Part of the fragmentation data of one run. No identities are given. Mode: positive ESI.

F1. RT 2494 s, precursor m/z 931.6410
masses <- c(913.6558, 901.5405, 895.7421, 872.5992, 871.5260, 847.4857, 846.4910, 689.5331, 671.5599, 286.9966)
heights <- c(718, 365, 498, 360, 646, 356, 420, 413, 999, 948)

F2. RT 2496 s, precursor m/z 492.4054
masses <- c(479.4843, 476.3748, 475.2037, 455.1920, 449.1155, 437.1897, 435.1712, 284.2053, 238.1634, 174.1633)
heights <- c(540, 352, 999, 715, 722, 582, 452, 456, 939, 606)

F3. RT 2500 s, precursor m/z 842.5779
masses <- c(824.7390, 810.6993, 807.7114, 680.6257, 657.8513, 622.4716, 520.5311, 504.9776, 199.0391, 184.1141)
heights <- c(549, 88, 146, 999, 190, 132, 92, 144, 160, 161)

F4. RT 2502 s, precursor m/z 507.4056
masses <- c(490.5733, 489.5786, 484.1852, 471.4105, 465.3071, 451.4049, 450.0433, 449.2497, 447.2758, 224.9869)
heights <- c(366, 999, 292, 362, 187, 226, 425, 227, 263, 190)

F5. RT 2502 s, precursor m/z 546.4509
masses <- c(546.4531, 530.6218, 529.4868, 528.4114, 447.4395, 422.0232, 406.1940, 388.0899, 346.2730, 345.3735)
heights <- c(866, 124, 999, 317, 78, 60, 139, 76, 424, 116)

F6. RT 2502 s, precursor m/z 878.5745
masses <- c(793.4960, 630.4175, 593.4456, 523.2534, 457.0856, 286.9899, 214.2523, 184.0729, 146.9822, 129.8586)
heights <- c(350, 42, 43, 46, 43, 114, 43, 999, 54, 46)

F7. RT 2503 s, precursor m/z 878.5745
masses <- c(860.5586, 842.9398, 840.3978, 823.9427, 820.6143, 819.8726, 818.6765, 798.1602, 793.4960, 720.5497)
heights <- c(308, 362, 236, 214, 369, 612, 222, 391, 999, 238)

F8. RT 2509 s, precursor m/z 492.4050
masses <- c(476.3538, 475.0326, 474.3465, 452.1885, 449.2254, 434.8382, 355.8460, 267.2589, 250.2857)
heights <- c(365, 298, 999, 102, 302, 72, 161, 123, 124)

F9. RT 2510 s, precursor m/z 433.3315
masses <- c(408.1695, 345.1388, 343.3658, 335.3282, 322.9676, 321.9969, 321.0106, 289.2830, 275.2480, 210.9200)
heights <- c(112, 128, 88, 117, 517, 158, 999, 316, 71, 224)

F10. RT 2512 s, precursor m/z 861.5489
masses <- c(861.5543, 842.8788, 819.2053, 804.4362, 787.5677, 777.3274, 722.2805, 624.5245, 598.5260, 505.3596)
heights <- c(999, 198, 97, 158, 80, 87, 76, 86, 143, 118)

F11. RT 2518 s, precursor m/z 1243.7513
masses <- c(1226.9808, 1211.7462, 1199.6531, 1184.6973, 1183.1085, 1172.7008, 1167.9144, 945.2294, 766.9636, 480.8702)
heights <- c(999, 278, 237, 272, 247, 249, 336, 429, 275, 210)

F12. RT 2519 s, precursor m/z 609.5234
masses <- c(591.2759, 369.3669, 367.3588, 311.2968, 293.2183, 281.2960, 225.1943, 211.0248, 201.0262, 169.2179)
heights <- c(350, 315, 283, 457, 292, 999, 382, 297, 236, 255)

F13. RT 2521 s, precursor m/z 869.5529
masses <- c(852.6287, 851.6239, 811.6223, 810.6641, 789.3492, 771.2343, 746.0560, 707.5044, 609.5741, 558.5347)
heights <- c(210, 973, 266, 250, 248, 189, 284, 310, 999, 218)

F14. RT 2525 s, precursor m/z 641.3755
masses <- c(626.0571, 584.9230, 582.2243, 556.1902, 517.5099, 515.5287, 468.4053, 464.0660, 438.4202, 242.9050)
heights <- c(566, 865, 475, 495, 999, 711, 945, 785, 459, 623)

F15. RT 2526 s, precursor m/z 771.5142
masses <- c(771.5049, 753.6571, 712.7509, 669.6422, 647.5714, 553.4692, 459.3122, 433.2809, 361.2759, 334.2510)
heights <- c(999, 159, 77, 67, 117, 67, 807, 267, 124, 83)

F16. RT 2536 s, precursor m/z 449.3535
masses <- c(431.4181, 309.9258, 309.2332, 308.1390, 291.1149, 290.1312, 149.9973, 148.9754, 143.1574, 141.0964)
heights <- c(65, 38, 252, 152, 999, 841, 36, 40, 176, 659)

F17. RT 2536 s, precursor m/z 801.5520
masses <- c(801.5574, 793.4913, 783.7578, 745.6302, 741.6162, 728.7169, 546.4366, 531.2764, 502.4289, 184.1285)
heights <- c(999, 309, 462, 175, 356, 151, 203, 148, 182, 165)

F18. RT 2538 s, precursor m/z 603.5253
masses <- c(603.5256, 585.5252, 529.6043, 347.2664, 346.2347, 345.2667, 340.2545, 290.2934, 265.2535, 239.1997)
heights <- c(999, 120, 63, 52, 178, 104, 64, 39, 39, 45)

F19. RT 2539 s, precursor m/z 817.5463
masses <- c(794.2427, 514.4609, 413.2080, 283.0185, 219.1741, 198.9739, 185.0773, 184.0730, 124.9992, 106.8709)
heights <- c(48, 74, 47, 430, 296, 226, 111, 999, 44, 47)

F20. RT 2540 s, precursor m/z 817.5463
masses <- c(800.1791, 798.5308, 792.1294, 759.9911, 698.2963, 697.6616, 673.4548, 664.6605, 531.3540, 452.1543)
heights <- c(999, 369, 557, 516, 433, 256, 472, 367, 395, 252)

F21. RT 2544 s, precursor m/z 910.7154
masses <- c(892.7743, 872.9032, 850.7053, 730.5104, 651.6378, 650.5912, 649.1466, 628.6266, 627.4148, 282.9722)
heights <- c(151, 150, 207, 264, 265, 999, 282, 205, 187, 319)

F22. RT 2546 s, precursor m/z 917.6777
masses <- c(899.9353, 899.2159, 882.6163, 881.5189, 657.5442, 635.6487, 471.3173, 470.3167, 469.3083, 282.9797)
heights <- c(12, 18, 10, 15, 30, 27, 559, 999, 533, 12)

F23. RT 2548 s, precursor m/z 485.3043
masses <- c(468.3422, 467.5664, 466.5458, 450.4209, 442.2892, 427.4117, 426.2462, 358.2601, 336.1966, 307.2854)
heights <- c(549, 999, 459, 265, 382, 343, 587, 381, 310, 440)

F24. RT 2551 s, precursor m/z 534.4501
masses <- c(525.4006, 517.4587, 516.5657, 502.4329, 490.1183, 477.3913, 474.8548, 450.1336, 434.4741, 247.3100)
heights <- c(223, 439, 999, 113, 154, 113, 178, 94, 103, 113)

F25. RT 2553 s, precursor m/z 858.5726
masses <- c(840.7161, 799.7349, 798.6161, 771.5629, 673.6923, 598.6042, 597.6710, 576.6670, 282.9895, 184.0031)
heights <- c(415, 213, 208, 219, 380, 999, 319, 277, 509, 844)

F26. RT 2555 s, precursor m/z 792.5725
masses <- c(783.2064, 775.6649, 774.6660, 738.5476, 734.0637, 733.2845, 651.6047, 463.2039, 437.2540, 184.0911)
heights <- c(117, 122, 206, 96, 123, 599, 182, 999, 727, 302)

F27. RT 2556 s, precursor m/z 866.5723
masses <- c(861.4200, 843.3586, 832.5881, 807.8124, 779.4248, 745.3839, 606.4180, 585.2888, 582.9628, 509.3074)
heights <- c(405, 536, 629, 391, 999, 582, 478, 279, 729, 979)

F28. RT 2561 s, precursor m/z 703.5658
masses <- c(686.8787, 685.7305, 644.6925, 643.6231, 613.3306, 606.4646, 564.2073, 469.1499, 185.0820, 184.0503)
heights <- c(185, 149, 129, 178, 150, 150, 133, 191, 144, 999)

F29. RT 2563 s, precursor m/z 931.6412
masses <- c(913.5282, 905.4622, 872.7992, 871.6647, 811.6183, 809.4298, 671.6046, 666.9531, 649.4075, 286.9827)
heights <- c(90, 34, 33, 37, 40, 36, 33, 37, 62, 999)

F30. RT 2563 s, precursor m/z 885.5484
masses <- c(664.4675, 625.5172, 603.5248, 540.4720, 313.2726, 285.0232, 284.0208, 283.0183, 185.0763, 184.0729)
heights <- c(117, 116, 112, 139, 81, 164, 170, 674, 99, 999)

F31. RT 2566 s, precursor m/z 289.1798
masses <- c(271.3175, 247.1133, 207.1341, 179.1151, 177.1079, 164.9719, 106.0968, 104.9740, 97.1225)
heights <- c(999, 221, 145, 110, 62, 145, 67, 86, 86)

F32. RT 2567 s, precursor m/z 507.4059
masses <- c(498.6697, 490.3915, 489.5089, 466.1721, 463.4608, 461.4192, 460.3638, 449.2842, 253.0426, 224.9330)
heights <- c(426, 251, 999, 228, 166, 208, 145, 376, 222, 216)

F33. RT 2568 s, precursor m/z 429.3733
masses <- c(429.3681, 411.4035, 401.3013, 385.4400, 341.0613, 318.8716, 261.2040, 205.0280, 165.0626, 163.0658)
heights <- c(550, 446, 498, 99, 169, 644, 90, 262, 999, 160)

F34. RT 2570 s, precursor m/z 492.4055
masses <- c(492.4122, 462.0892, 447.2593, 434.7653, 402.0852, 381.3550, 357.1989, 324.1068, 264.1424, 252.0574)
heights <- c(999, 97, 283, 106, 402, 215, 119, 145, 172, 150)

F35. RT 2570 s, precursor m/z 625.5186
masses <- c(625.5233, 369.3330, 361.2405, 341.2611, 339.2609, 313.2246, 285.2922, 269.1628, 267.2169, 145.1105)
heights <- c(581, 110, 127, 999, 631, 420, 61, 67, 79, 72)

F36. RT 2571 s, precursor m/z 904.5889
masses <- c(819.5099, 715.5493, 641.8416, 495.7936, 405.6848, 288.0257, 286.9901, 273.0182, 216.8393, 184.0731)
heights <- c(999, 60, 68, 58, 69, 55, 598, 70, 55, 487)

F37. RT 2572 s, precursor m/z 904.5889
masses <- c(887.6656, 886.5479, 868.5952, 846.4678, 845.5509, 830.7456, 819.5013, 700.6866, 641.2870, 286.9218)
heights <- c(94, 111, 59, 64, 104, 64, 999, 58, 66, 304)

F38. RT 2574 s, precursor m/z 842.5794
masses <- c(586.2466, 494.8957, 464.2185, 463.2204, 280.2607, 264.2672, 262.2526, 250.2538, 184.0730, 136.9747)
heights <- c(91, 58, 93, 102, 61, 98, 457, 85, 999, 57)

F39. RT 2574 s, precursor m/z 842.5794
masses <- c(783.6296, 768.5503, 757.6272, 744.5718, 732.7118, 723.7334, 518.5607, 500.7446, 264.2882, 262.1791)
heights <- c(999, 394, 250, 157, 207, 264, 674, 693, 175, 323)

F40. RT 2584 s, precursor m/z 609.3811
masses <- c(604.2602, 591.2482, 565.9353, 553.6273, 549.1052, 523.9000, 408.3072, 380.1887, 239.1917, 227.0731)
heights <- c(185, 999, 143, 568, 172, 145, 216, 255, 251, 241)

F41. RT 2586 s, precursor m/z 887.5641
masses <- c(851.9001, 824.4393, 813.4720, 802.6865, 800.5657, 768.7554, 637.3324, 627.5736, 531.2810, 299.0154)
heights <- c(261, 263, 207, 914, 186, 182, 178, 999, 229, 157)

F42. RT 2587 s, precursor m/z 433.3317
masses <- c(322.9159, 320.9176, 212.9469, 210.9497, 208.9527, 149.0231, 98.9842)
heights <- c(31, 24, 26, 238, 171, 25, 999)

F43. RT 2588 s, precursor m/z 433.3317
masses <- c(345.0896, 338.2836, 322.9168, 321.0076, 319.0288, 289.2505, 210.9908, 208.9659, 141.0430, 127.1328)
heights <- c(86, 92, 999, 906, 337, 83, 83, 144, 86, 122)

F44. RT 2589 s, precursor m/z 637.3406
masses <- c(637.3407, 581.2404, 525.1783, 431.1739, 375.1113, 367.2027, 337.1917, 311.1399, 281.1292, 184.0728)
heights <- c(999, 193, 69, 496, 81, 142, 52, 101, 47, 81)

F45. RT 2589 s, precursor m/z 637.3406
masses <- c(637.3397, 581.2207, 525.2950, 431.1995, 417.2046, 385.3184, 375.0325, 367.2111, 337.1579, 311.1696)
heights <- c(657, 928, 30, 999, 51, 30, 447, 109, 35, 36)

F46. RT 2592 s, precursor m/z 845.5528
masses <- c(827.6249, 786.6931, 659.8565, 585.6230, 521.5912, 520.3839, 507.3138, 505.3199, 503.3858, 264.3140)
heights <- c(880, 252, 254, 793, 999, 387, 335, 425, 815, 781)

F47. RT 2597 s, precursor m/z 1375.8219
masses <- c(1358.3551, 1357.1818, 1331.4852, 1231.2538, 1229.6587, 1199.9202, 1069.7412, 993.8812, 845.5690, 800.6454)
heights <- c(471, 664, 999, 700, 570, 438, 487, 474, 435, 490)

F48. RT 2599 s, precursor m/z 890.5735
masses <- c(835.7704, 803.5535, 334.3248, 309.9539, 308.9423, 304.9980, 287.9932, 286.9899, 184.0737, 163.8806)
heights <- c(22, 41, 23, 22, 22, 35, 184, 999, 34, 26)

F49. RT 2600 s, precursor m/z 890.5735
masses <- c(872.6288, 830.7181, 803.6107, 724.8784, 705.7716, 592.4904, 415.2583, 414.3117, 288.0016, 286.9183)
heights <- c(143, 63, 178, 38, 47, 43, 34, 35, 168, 999)

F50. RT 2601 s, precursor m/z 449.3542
masses <- c(445.3577, 412.7089, 396.8183, 285.2909, 249.2966, 155.9056, 151.0276, 150.0266, 149.0232)
heights <- c(78, 64, 65, 81, 79, 70, 267, 722, 999)

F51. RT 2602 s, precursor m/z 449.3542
masses <- c(309.3305, 308.2804, 291.1821, 290.1462, 289.1928, 143.1603, 142.1195, 141.0583, 99.1052, 85.0917)
heights <- c(206, 145, 999, 912, 364, 117, 451, 705, 131, 176)

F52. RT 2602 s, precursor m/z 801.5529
masses <- c(783.6467, 742.4574, 741.4470, 703.5016, 659.8591, 518.6112, 461.3561, 450.6553, 219.1593, 184.0722)
heights <- c(999, 315, 149, 157, 180, 153, 147, 245, 153, 161)

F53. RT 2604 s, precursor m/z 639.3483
masses <- c(583.3776, 582.4901, 434.1220, 433.1614, 432.1661, 431.2991, 377.2494, 376.2214, 375.1087, 368.0996)
heights <- c(471, 140, 212, 999, 924, 140, 229, 204, 189, 134)

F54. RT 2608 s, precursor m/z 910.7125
masses <- c(755.8267, 650.5204, 650.4506, 648.6702, 628.5308, 627.5310, 447.3477, 284.0217, 283.0186, 265.0087)
heights <- c(31, 27, 33, 32, 124, 42, 30, 139, 999, 27)

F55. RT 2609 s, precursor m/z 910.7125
masses <- c(892.5740, 882.5219, 668.7030, 651.5511, 650.6455, 649.5192, 628.6551, 627.9368, 284.0289, 282.9949)
heights <- c(43, 29, 48, 59, 999, 152, 217, 32, 71, 392)

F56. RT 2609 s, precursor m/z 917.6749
masses <- c(797.7546, 720.7023, 620.2772, 517.2681, 463.2154, 378.1443, 297.7310, 286.9899, 269.7126, 120.1005)
heights <- c(47, 48, 52, 43, 79, 47, 49, 999, 49, 46)

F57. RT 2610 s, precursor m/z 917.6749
masses <- c(900.5927, 899.4126, 859.4740, 819.6514, 732.4984, 657.7615, 471.3400, 470.3625, 469.3534, 286.8947)
heights <- c(42, 115, 43, 154, 38, 46, 709, 999, 680, 357)

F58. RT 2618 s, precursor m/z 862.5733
masses <- c(844.5938, 764.7186, 761.6166, 700.3763, 663.6990, 580.3405, 523.2757, 506.3203, 505.3294, 237.9921)
heights <- c(999, 388, 463, 574, 418, 314, 456, 534, 824, 336)

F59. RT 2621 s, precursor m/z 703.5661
masses <- c(686.5441, 685.5901, 673.4557, 645.6018, 644.7261, 619.4413, 537.6770, 511.3924, 186.0314, 183.9980)
heights <- c(223, 609, 391, 192, 239, 212, 200, 201, 294, 999)

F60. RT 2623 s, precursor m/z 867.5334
masses <- c(849.5469, 687.5981, 625.5353, 607.5360, 586.5262, 585.5525, 581.4493, 401.2445, 282.9532, 203.0692)
heights <- c(18, 13, 148, 865, 16, 999, 13, 20, 418, 12)

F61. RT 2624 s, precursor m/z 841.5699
masses <- c(824.6227, 823.5850, 782.5670, 767.4825, 756.6414, 723.4562, 656.7219, 634.6573, 503.2723, 485.5359)
heights <- c(164, 716, 285, 999, 214, 101, 143, 76, 130, 93)

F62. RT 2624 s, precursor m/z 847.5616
masses <- c(806.6049, 648.5032, 459.2596, 339.2896, 223.0168, 222.0130, 184.0721, 124.0370, 120.9659, 102.0554)
heights <- c(36, 57, 41, 79, 123, 999, 99, 179, 601, 39)

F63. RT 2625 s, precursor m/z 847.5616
masses <- c(831.7712, 829.6661, 787.5837, 749.7410, 746.5936, 648.6086, 626.6285, 509.3369, 459.3419, 221.9866)
heights <- c(188, 445, 148, 150, 530, 601, 242, 619, 250, 999)

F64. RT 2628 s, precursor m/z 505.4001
masses <- c(497.0025, 488.2879, 460.6894, 459.8470, 447.2845, 305.2601, 285.0531, 283.2169, 198.2375, 125.0833)
heights <- c(999, 265, 128, 584, 205, 798, 347, 624, 358, 687)

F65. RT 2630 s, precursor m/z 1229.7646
masses <- c(1212.1331, 1211.5231, 1208.3208, 1194.1246, 1169.6941, 1155.7825, 945.8613, 938.8269, 819.7914, 646.0228)
heights <- c(625, 448, 999, 487, 399, 659, 564, 380, 446, 393)

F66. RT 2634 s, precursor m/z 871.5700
masses <- c(799.7283, 611.5438, 589.5170, 515.1623, 343.2604, 313.2538, 283.0188, 184.0729, 161.1304, 95.0857)
heights <- c(60, 352, 190, 104, 59, 73, 999, 395, 57, 99)

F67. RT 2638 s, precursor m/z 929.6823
masses <- c(911.9749, 900.9906, 870.5869, 767.4211, 687.5491, 665.4333, 643.4471, 546.5083, 483.3895, 469.4059)
heights <- c(329, 62, 119, 90, 291, 215, 138, 60, 999, 669)

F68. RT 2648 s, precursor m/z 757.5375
masses <- c(699.2617, 415.0331, 359.0286, 339.2893, 299.0611, 281.0495, 185.0762, 184.0728, 155.0101, 149.0444)
heights <- c(125, 90, 135, 308, 166, 145, 149, 999, 194, 141)

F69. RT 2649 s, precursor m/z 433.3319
masses <- c(322.9148, 320.9179, 212.9464, 210.9497, 208.9528, 149.0232, 98.9842)
heights <- c(29, 41, 29, 246, 182, 22, 999)

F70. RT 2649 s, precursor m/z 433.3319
masses <- c(415.4285, 323.9764, 322.9501, 321.9646, 320.8837, 319.0106, 289.2722, 275.1880, 210.9272, 209.0491)
heights <- c(86, 148, 709, 90, 999, 144, 103, 77, 51, 88)

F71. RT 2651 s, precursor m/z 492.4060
masses <- c(477.2011, 474.5675, 462.5035, 404.2726, 386.2068, 337.3504, 270.3342, 256.1950, 254.2972, 219.2388)
heights <- c(130, 999, 210, 175, 111, 95, 84, 109, 166, 149)

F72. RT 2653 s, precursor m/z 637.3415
masses <- c(581.2937, 431.8396, 431.1982, 417.2018, 385.2201, 375.1061, 367.2349, 353.1941, 337.2536, 311.1212)
heights <- c(105, 35, 999, 39, 44, 442, 126, 63, 44, 40)

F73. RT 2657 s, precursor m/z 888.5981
masses <- c(879.4243, 871.5884, 870.4159, 844.7449, 801.5172, 726.6421, 703.7561, 667.3129, 628.6277, 627.5319)
heights <- c(125, 123, 610, 126, 165, 228, 101, 154, 999, 130)

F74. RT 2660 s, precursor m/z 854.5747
masses <- c(837.6204, 836.6929, 812.4943, 810.4314, 798.6993, 795.7190, 794.5085, 767.6038, 751.5353, 524.0123)
heights <- c(561, 170, 139, 186, 194, 169, 166, 999, 128, 140)

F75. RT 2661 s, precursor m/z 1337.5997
masses <- c(1301.2540, 1277.0995, 1252.9025, 1175.2408, 972.4152, 971.5958, 886.0077, 701.3399, 700.4517, 699.3055)
heights <- c(205, 113, 999, 117, 288, 406, 223, 491, 168, 524)

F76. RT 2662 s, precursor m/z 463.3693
masses <- c(224.9791, 184.0726, 161.0429, 160.0394, 157.1777, 156.1744, 151.0281, 150.0266, 149.0231, 136.9712)
heights <- c(124, 93, 102, 105, 265, 638, 154, 679, 999, 88)

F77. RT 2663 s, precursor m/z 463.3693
masses <- c(445.4343, 323.2610, 322.2255, 309.1346, 305.1240, 304.2093, 291.1959, 290.1118, 156.0939, 141.0594)
heights <- c(968, 930, 845, 863, 943, 749, 999, 939, 828, 948)

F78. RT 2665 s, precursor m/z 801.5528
masses <- c(784.6428, 783.8134, 742.5952, 741.7184, 660.5425, 546.5662, 468.1835, 462.2762, 219.1122, 183.9871)
heights <- c(951, 615, 478, 356, 309, 256, 397, 326, 613, 999)

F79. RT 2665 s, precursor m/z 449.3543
masses <- c(151.0281, 150.0266, 149.0231, 136.0954, 104.9869, 101.8559, 99.9044)
heights <- c(226, 676, 999, 53, 55, 46, 63)

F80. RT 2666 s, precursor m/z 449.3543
masses <- c(431.4124, 393.1379, 309.1639, 308.1905, 291.1289, 290.1420, 289.0948, 143.1785, 142.1004, 141.0891)
heights <- c(118, 263, 133, 86, 983, 999, 348, 90, 377, 427)

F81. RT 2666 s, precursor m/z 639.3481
masses <- c(639.3475, 433.1805, 432.1780, 431.1741, 376.1155, 369.2095, 368.2063, 367.2032, 312.1438, 311.1405)
heights <- c(999, 173, 175, 69, 32, 58, 68, 36, 40, 32)

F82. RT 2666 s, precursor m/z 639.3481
masses <- c(583.3245, 433.1893, 432.2097, 431.2122, 377.0976, 376.1165, 375.1239, 369.2190, 368.2731, 353.3577)
heights <- c(72, 999, 916, 366, 311, 482, 251, 103, 107, 53)

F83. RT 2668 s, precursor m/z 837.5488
masses <- c(837.5585, 823.8962, 820.2748, 819.6658, 818.9556, 802.0336, 778.6173, 777.4790, 752.5756, 370.2893)
heights <- c(999, 100, 122, 168, 97, 80, 323, 149, 79, 74)

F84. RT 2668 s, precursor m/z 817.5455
masses <- c(725.9691, 522.6453, 473.1551, 383.9491, 336.1983, 219.1740, 185.0769, 184.0729, 112.9743)
heights <- c(35, 39, 46, 44, 48, 466, 120, 999, 34)

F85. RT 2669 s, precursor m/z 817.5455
masses <- c(817.5380, 799.6581, 786.9005, 758.5530, 757.7959, 719.6107, 688.2822, 629.6250, 615.5197, 219.1849)
heights <- c(999, 115, 105, 311, 119, 163, 166, 130, 121, 123)

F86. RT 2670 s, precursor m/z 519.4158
masses <- c(514.2894, 511.0182, 503.3434, 502.5688, 501.7073, 484.6933, 431.4262, 400.2145, 271.9332, 265.2839)
heights <- c(288, 315, 144, 145, 999, 217, 199, 148, 177, 414)

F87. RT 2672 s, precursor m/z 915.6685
masses <- c(898.4628, 897.5763, 861.8666, 753.5039, 673.5900, 652.5535, 483.2876, 469.9992, 469.3206, 286.8950)
heights <- c(31, 66, 16, 33, 17, 17, 15, 44, 999, 737)

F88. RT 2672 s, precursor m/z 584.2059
masses <- c(535.1840, 534.3605, 373.1192, 372.0971, 371.1584, 313.1271, 311.1549, 239.0567, 238.0727, 237.0692)
heights <- c(999, 76, 46, 15, 21, 19, 20, 108, 56, 154)

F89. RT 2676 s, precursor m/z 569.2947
masses <- c(513.2313, 457.1686, 401.1063, 345.0437)
heights <- c(140, 999, 199, 14)

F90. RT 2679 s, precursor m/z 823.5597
masses <- c(605.3412, 485.2635, 459.2470, 387.1717, 386.1680, 365.3049, 339.2882, 222.0133, 184.0730, 120.9663)
heights <- c(256, 271, 235, 182, 222, 402, 394, 730, 999, 385)

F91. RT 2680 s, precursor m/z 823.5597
masses <- c(805.7391, 805.0804, 764.5085, 624.6527, 605.3558, 604.2802, 485.3281, 459.3811, 387.2996, 386.2270)
heights <- c(258, 336, 311, 234, 937, 696, 999, 713, 271, 231)

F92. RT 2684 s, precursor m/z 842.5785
masses <- c(826.4447, 810.9866, 798.5320, 784.7059, 783.5833, 782.7585, 659.5253, 644.6160, 624.4091, 262.2939)
heights <- c(288, 296, 354, 331, 493, 562, 999, 277, 792, 286)

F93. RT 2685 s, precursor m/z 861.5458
masses <- c(619.5229, 601.5311, 600.6910, 599.5848, 579.6233, 578.5721, 577.6713, 285.0020, 284.0591, 282.9567)
heights <- c(94, 315, 154, 91, 387, 122, 94, 312, 427, 999)

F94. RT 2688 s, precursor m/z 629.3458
masses <- c(611.3917, 555.5129, 373.4370, 372.3541, 345.3230, 341.3410, 316.3281, 275.2259, 176.1051, 147.0873)
heights <- c(536, 644, 543, 999, 457, 627, 466, 650, 456, 620)

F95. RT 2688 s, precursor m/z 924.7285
masses <- c(707.4061, 706.3997, 664.4412, 488.2348, 371.2244, 346.9381, 328.0873, 298.9819, 219.1725, 184.0725)
heights <- c(278, 983, 999, 823, 455, 350, 207, 185, 208, 312)

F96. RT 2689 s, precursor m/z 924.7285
masses <- c(906.6143, 707.5331, 706.4993, 682.5753, 668.3915, 665.5329, 664.6602, 663.7330, 488.2736, 371.3422)
heights <- c(123, 300, 999, 119, 101, 350, 648, 107, 302, 172)

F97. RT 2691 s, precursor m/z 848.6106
masses <- c(830.6139, 789.7269, 750.5043, 747.6062, 663.6769, 630.4376, 588.6319, 508.3430, 487.4092, 460.5220)
heights <- c(999, 316, 333, 227, 423, 309, 296, 270, 292, 215)

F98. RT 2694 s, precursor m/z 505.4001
masses <- c(496.9977, 488.3811, 487.4787, 477.6858, 473.3181, 470.4277, 451.1743, 445.4111, 357.1050, 305.1895)
heights <- c(603, 999, 743, 166, 129, 219, 156, 165, 317, 217)

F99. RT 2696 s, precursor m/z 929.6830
masses <- c(912.7472, 911.7550, 898.3398, 869.5779, 843.6979, 726.8083, 669.6409, 665.6260, 483.4011, 469.3141)
heights <- c(159, 162, 88, 81, 93, 92, 103, 117, 999, 588)

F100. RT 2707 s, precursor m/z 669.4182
masses <- c(650.8719, 613.4469, 611.4634, 610.2947, 591.3878, 557.1396, 555.4088, 518.5728, 251.2269, 233.1895)
heights <- c(69, 999, 143, 84, 58, 117, 69, 62, 54, 53)

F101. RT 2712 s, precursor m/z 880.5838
masses <- c(862.6943, 821.8110, 818.6775, 793.6296, 719.5084, 718.7188, 625.3785, 556.6440, 463.3792, 286.9893)
heights <- c(94, 73, 63, 95, 58, 84, 91, 282, 115, 999)

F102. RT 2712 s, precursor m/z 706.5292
masses <- c(689.6528, 688.3662, 670.6807, 519.5355, 483.5600, 451.5071, 304.2489, 186.1423, 185.0591, 184.0853)
heights <- c(93, 55, 61, 39, 70, 50, 36, 90, 316, 999)

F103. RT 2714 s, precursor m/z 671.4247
masses <- c(663.1086, 655.2590, 654.5519, 653.6709, 616.2736, 615.3555, 612.5615, 553.7433, 245.0314, 184.0749)
heights <- c(345, 305, 212, 999, 178, 431, 525, 171, 250, 652)

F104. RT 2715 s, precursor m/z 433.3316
masses <- c(416.3708, 415.3245, 405.4318, 377.1860, 345.0339, 322.7418, 320.8778, 319.0363, 283.3097, 211.0217)
heights <- c(62, 222, 43, 104, 45, 999, 887, 147, 53, 46)

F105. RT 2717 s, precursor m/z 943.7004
masses <- c(926.8800, 925.9163, 907.5924, 885.7545, 883.6567, 684.5274, 683.5503, 679.5123, 604.7619, 483.3445)
heights <- c(57, 133, 63, 96, 60, 122, 393, 62, 47, 999)

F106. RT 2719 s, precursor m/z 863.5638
masses <- c(845.5114, 832.7562, 802.7250, 663.7091, 603.6174, 580.3623, 539.8519, 285.9905, 285.0022, 283.0155)
heights <- c(999, 333, 302, 349, 586, 357, 409, 282, 657, 801)

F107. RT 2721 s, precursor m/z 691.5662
masses <- c(186.0774, 185.0766, 184.0730, 124.9997, 104.1070, 98.9842)
heights <- c(122, 280, 999, 63, 13, 11)

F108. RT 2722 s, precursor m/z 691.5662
masses <- c(674.3867, 673.0988, 649.5676, 622.1545, 616.7186, 608.4978, 510.7126, 342.1957, 185.0053, 183.9948)
heights <- c(408, 162, 111, 215, 153, 129, 109, 142, 174, 999)

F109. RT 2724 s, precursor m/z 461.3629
masses <- c(321.1910, 307.1362, 303.1444, 302.2424, 289.1626, 155.1128, 149.0031, 141.0601, 99.0920, 85.1187)
heights <- c(204, 296, 721, 73, 999, 426, 64, 547, 196, 165)

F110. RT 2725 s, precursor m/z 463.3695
masses <- c(445.3732, 351.2274, 305.1772, 304.2278, 291.2647, 290.2054, 156.1092, 155.1268, 142.1721, 141.1308)
heights <- c(472, 714, 999, 753, 859, 755, 578, 417, 364, 515)

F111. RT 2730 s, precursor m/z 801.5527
masses <- c(784.5667, 783.5496, 742.4740, 618.6511, 616.6467, 594.6672, 560.2357, 504.4307, 219.0560, 184.0369)
heights <- c(999, 881, 432, 339, 687, 370, 382, 332, 557, 818)

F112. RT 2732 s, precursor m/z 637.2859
masses <- c(637.2868, 581.2417, 525.1797, 449.1309, 393.0607, 337.0276, 260.9744, 197.0030, 147.1167, 99.0264)
heights <- c(999, 111, 111, 855, 80, 83, 112, 75, 297, 363)

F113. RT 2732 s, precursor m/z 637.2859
masses <- c(582.3427, 581.3138, 526.3576, 525.3746, 450.2647, 449.2750, 393.2666, 370.2390, 369.2586, 313.1242)
heights <- c(19, 999, 23, 30, 53, 64, 14, 14, 20, 12)

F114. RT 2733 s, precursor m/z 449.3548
masses <- c(449.3550, 260.9745, 249.0449, 221.0356, 151.0274, 150.0263, 149.0230, 128.9248)
heights <- c(148, 84, 62, 66, 184, 641, 999, 52)

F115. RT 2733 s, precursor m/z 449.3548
masses <- c(432.4100, 431.4170, 393.1833, 309.1801, 291.1412, 290.1724, 289.2881, 288.3155, 149.9799, 141.1271)
heights <- c(173, 639, 999, 134, 627, 664, 315, 122, 128, 223)

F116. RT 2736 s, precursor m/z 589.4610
masses <- c(572.3878, 571.4652, 570.5142, 531.4794, 529.1915, 515.7174, 339.2510, 313.2572, 265.1725, 233.1666)
heights <- c(258, 598, 150, 999, 242, 187, 119, 659, 516, 115)

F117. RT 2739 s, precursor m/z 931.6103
masses <- c(913.4264, 895.6215, 893.5842, 689.5468, 649.2379, 485.4319, 484.4109, 471.4513, 470.4366, 286.8960)
heights <- c(139, 321, 92, 86, 104, 144, 117, 115, 154, 999)

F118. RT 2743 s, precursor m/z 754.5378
masses <- c(746.7054, 737.9897, 736.9797, 735.8977, 695.7672, 694.5730, 665.6888, 571.5059, 221.9415, 184.0321)
heights <- c(171, 187, 274, 228, 224, 866, 254, 189, 216, 999)

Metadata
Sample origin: Homo sapiens
Mass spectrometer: LTQ Orbitrap Velos
This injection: time: 0 h; extract: MPLEx chloroform/methanol, organic phase (lipids); treatment: pandemic H1N1 influenza virus (Cal04); strain: Calu-3; material: cultured lung cells, lipid extract; method: lipidomics LC-MS/MS, positive mode, C18 column, LTQ Orbitrap Velos
Data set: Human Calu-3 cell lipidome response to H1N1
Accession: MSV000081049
